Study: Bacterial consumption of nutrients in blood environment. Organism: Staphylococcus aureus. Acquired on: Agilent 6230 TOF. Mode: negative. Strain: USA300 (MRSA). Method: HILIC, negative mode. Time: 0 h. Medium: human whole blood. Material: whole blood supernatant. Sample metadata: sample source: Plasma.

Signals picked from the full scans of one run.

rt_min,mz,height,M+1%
19.83,484.873,7.3e3,-
19.86,294.893,8.2e3,-
19.88,156.965,8.6e3,-
19.88,276.925,6.6e3,-
19.88,470.865,6.2e3,-
19.90,238.938,1.7e4,-
19.90,440.880,9.6e3,-
19.90,582.840,6.6e3,-
19.90,454.857,6.3e3,-
19.91,368.898,1.3e4,-
19.91,498.845,6.5e3,-
19.93,362.881,1.5e4,-
19.93,438.883,9.4e3,-
19.93,354.921,7.5e3,-
19.95,528.845,6.8e3,-
19.95,351.929,6.8e3,-
19.98,306.924,1.0e4,-
20.01,90.129,1.6e4,-
20.01,489.883,6.5e3,-
20.03,460.871,7.1e3,-
20.05,452.859,7.0e3,-
20.06,155.006,3.6e4,-
20.06,209.955,1.8e4,-
20.06,550.859,8.3e3,-
20.06,482.857,6.2e3,-
20.08,532.831,8.0e3,-
20.08,462.848,6.5e3,-
20.08,446.882,6.5e3,-
20.08,490.864,6.3e3,-
20.08,544.837,6.3e3,-
20.10,284.944,7.1e3,-
20.10,486.863,6.5e3,-
20.15,472.887,9.6e3,-
20.16,522.831,7.6e3,-
20.16,206.958,7.3e3,-
20.18,290.937,1.0e4,-
20.20,506.867,8.6e3,-
20.20,482.861,6.9e3,-
20.21,212.959,1.4e4,-
20.21,175.966,7.9e3,-
20.23,262.930,9.5e3,-
20.25,111.864,1.3e4,-
20.25,212.954,1.2e4,-
20.25,190.930,6.4e3,-
20.26,209.957,1.7e4,-
20.26,289.942,9.6e3,-
20.26,236.949,6.3e3,-
20.28,205.960,8.1e3,-
20.31,240.931,9.2e3,-
20.31,454.855,6.7e3,-
20.31,424.888,6.5e3,-
20.31,252.934,6.2e3,-
20.33,211.956,8.6e3,-
20.36,436.877,7.5e3,-
20.38,448.860,6.4e3,-
20.40,196.951,1.1e4,-
20.41,234.917,9.2e3,-
20.43,252.938,6.3e3,-
20.45,240.930,9.9e3,-
20.48,342.992,6.8e3,-
20.48,484.868,6.7e3,-
20.48,446.875,6.3e3,-
20.51,274.948,1.4e4,-
20.55,486.869,8.3e3,-
20.55,528.842,6.8e3,-
20.56,444.889,8.7e3,-
20.56,398.904,7.5e3,-
20.56,460.866,7.5e3,-
20.56,452.856,7.3e3,-
20.56,454.857,6.4e3,-
20.58,209.957,1.8e4,-
20.60,262.928,1.0e4,-
20.61,289.942,8.9e3,-
20.61,294.892,7.5e3,-
20.61,476.859,6.3e3,-
20.63,212.954,1.2e4,-
20.63,482.863,6.4e3,-
20.63,360.887,6.2e3,-
20.63,231.955,6.1e3,-
20.68,438.880,9.4e3,-
20.68,195.935,7.1e3,-
20.70,522.836,7.3e3,-
20.71,362.933,9.7e3,-
20.73,90.132,1.6e4,-
20.73,252.936,6.5e3,-
20.75,505.879,6.8e3,-
20.76,211.952,1.0e4,-
20.76,444.889,8.4e3,-
20.76,1035.785,7.6e3,-
20.78,1021.610,1.3e4,-
20.78,460.871,7.7e3,-
20.78,462.850,6.5e3,-
20.78,434.868,6.2e3,-
20.81,205.960,7.8e3,-
20.81,466.869,6.9e3,-
20.83,446.880,7.1e3,-
20.83,530.829,6.7e3,-
20.83,422.858,6.6e3,-
20.85,211.958,1.0e4,-
20.85,289.942,9.7e3,-
20.85,474.874,6.7e3,-
20.85,498.839,6.5e3,-
20.88,111.860,1.3e4,-
20.88,276.921,8.0e3,-
20.90,234.916,1.0e4,-
20.90,524.831,7.3e3,-
20.93,482.860,6.4e3,-
20.95,582.849,6.8e3,-
20.96,362.887,1.5e4,-
20.96,212.959,1.3e4,-
20.96,175.964,8.7e3,-
20.96,338.901,7.0e3,-
21.00,209.959,1.9e4,-
21.00,262.929,1.2e4,-
21.01,155.008,3.3e4,-
21.01,235.032,6.6e3,-
21.03,532.832,6.9e3,-
21.03,550.858,6.8e3,-
21.05,322.921,8.5e3,-
21.06,338.901,6.6e3,-
21.08,1021.612,1.2e4,-
21.10,472.888,9.7e3,-
21.10,352.914,8.2e3,-
21.10,444.890,8.2e3,-
21.10,582.842,6.6e3,-
21.10,498.844,6.3e3,-
21.11,460.864,7.0e3,-
21.11,484.875,6.5e3,-
21.13,111.865,1.2e4,-
21.15,240.935,9.3e3,-
21.15,454.860,6.8e3,-
21.15,474.876,6.4e3,-
21.16,212.954,1.3e4,-
21.16,506.865,7.5e3,-
21.18,128.973,1.6e4,-
21.18,276.923,8.4e3,-
21.18,284.946,7.4e3,-
21.20,211.957,8.9e3,-
21.20,424.887,6.3e3,-
21.21,486.869,8.4e3,-
21.21,500.853,7.2e3,-
21.23,209.954,1.7e4,-
21.23,1038.006,8.5e3,-
21.25,360.887,7.3e3,-
21.25,490.864,6.8e3,-
21.26,352.912,7.4e3,-
21.26,524.829,7.1e3,-
21.26,544.835,6.2e3,-
21.28,432.869,8.2e3,-
21.28,490.875,6.7e3,-
21.28,116.953,6.2e3,-
21.30,111.858,1.3e4,-
21.30,258.918,8.1e3,-
21.30,289.937,7.7e3,-
21.30,1035.790,6.4e3,-
21.31,90.132,1.6e4,-
21.33,209.969,1.6e4,-
21.33,306.924,1.0e4,-
21.36,63.984,1.2e4,-
21.38,289.942,9.2e3,-
21.38,312.907,8.6e3,-
21.38,352.917,8.4e3,-
21.39,472.892,9.0e3,-
21.39,338.901,6.1e3,-
21.41,231.955,7.6e3,-
21.43,155.008,3.2e4,-
21.44,1037.993,7.8e3,-
21.44,486.870,7.0e3,-
21.44,470.865,6.6e3,-
21.44,424.885,6.6e3,-
21.46,550.860,7.8e3,-
21.49,111.865,1.3e4,-
21.49,190.931,6.4e3,-
21.49,434.866,6.4e3,-
21.51,362.887,1.4e4,-
21.51,290.935,1.1e4,-
21.51,354.920,7.9e3,-
21.54,212.959,1.3e4,-
21.56,460.869,7.7e3,-
21.56,508.854,6.4e3,-
21.58,211.959,1.1e4,-
21.61,482.867,6.5e3,-
21.61,498.841,6.3e3,-
21.61,175.970,6.3e3,-
21.63,472.888,1.1e4,-
21.63,474.875,6.6e3,-
21.64,294.893,8.0e3,-
21.66,128.973,1.3e4,-
21.66,550.856,7.5e3,-
21.66,206.958,7.5e3,-
21.66,284.945,6.8e3,-
21.68,252.937,7.2e3,-
21.68,456.865,6.8e3,-
21.68,514.854,6.3e3,-
21.69,1038.014,7.0e3,-
21.71,506.864,7.5e3,-
21.73,155.005,3.3e4,-
21.73,196.950,1.1e4,-
21.73,398.903,8.3e3,-
21.73,544.841,6.7e3,-
